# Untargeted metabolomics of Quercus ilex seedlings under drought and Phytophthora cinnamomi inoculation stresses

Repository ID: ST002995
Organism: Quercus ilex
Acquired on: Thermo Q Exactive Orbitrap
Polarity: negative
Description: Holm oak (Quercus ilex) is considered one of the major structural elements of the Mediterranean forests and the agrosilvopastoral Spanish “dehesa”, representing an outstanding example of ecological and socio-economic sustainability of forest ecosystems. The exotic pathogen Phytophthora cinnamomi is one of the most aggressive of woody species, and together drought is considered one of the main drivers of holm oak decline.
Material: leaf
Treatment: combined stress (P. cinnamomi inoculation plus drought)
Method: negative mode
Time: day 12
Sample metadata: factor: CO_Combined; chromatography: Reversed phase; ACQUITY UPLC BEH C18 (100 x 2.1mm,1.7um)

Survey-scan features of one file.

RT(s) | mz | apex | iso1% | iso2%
333 | 555.1691 | 1.2e6 | 28 | -
333 | 363.0154 | 9.7e5 | 16 | -
333 | 487.1821 | 2.8e6 | 24 | -
333 | 427.1221 | 9.8e5 | 26 | -
333 | 450.1405 | 7.9e5 | 22 | -
333 | 457.1121 | 7.7e5 | - | -
334 | 491.1668 | 1.6e6 | 27 | -
334 | 411.1870 | 8.5e5 | - | -
334 | 369.1188 | 7.8e5 | - | -
334 | 660.2084 | 1.0e6 | 37 | -
335 | 144.9233 | 2.2e6 | - | -
335 | 605.2060 | 1.7e6 | 35 | -
335 | 261.1342 | 1.6e6 | 15 | -
335 | 431.0253 | 1.6e6 | 18 | -
335 | 521.1887 | 8.0e5 | - | -
335 | 173.0818 | 2.8e6 | 9 | -
335 | 589.1909 | 1.1e6 | 24 | -
335 | 463.0517 | 8.0e5 | - | -
335 | 867.0897 | 6.6e6 | 42 | 13
335 | 843.2870 | 3.2e6 | 45 | -
335 | 501.0289 | 2.7e6 | 22 | 7
335 | 559.2181 | 1.9e6 | 36 | -
335 | 555.2291 | 1.5e6 | 30 | -
335 | 449.0363 | 1.4e6 | - | -
335 | 403.1607 | 1.2e6 | 20 | -
335 | 541.2080 | 1.0e6 | - | -
335 | 481.0623 | 8.2e5 | 23 | -
335 | 91.0036 | 5.9e6 | - | -
335 | 112.9816 | 2.7e6 | - | -
335 | 377.1611 | 1.1e6 | 18 | -
336 | 443.1324 | 3.0e6 | 17 | 6
336 | 112.9818 | 2.9e6 | - | -
336 | 110.9757 | 2.8e6 | - | -
336 | 381.1319 | 2.4e6 | 18 | 29
336 | 175.0974 | 1.5e6 | - | -
336 | 134.8945 | 1.1e6 | - | -
336 | 569.2646 | 1.1e6 | 33 | -
336 | 617.1332 | 4.9e6 | 27 | 6
336 | 431.1921 | 3.4e6 | 25 | -
336 | 487.3057 | 2.7e6 | 25 | 23
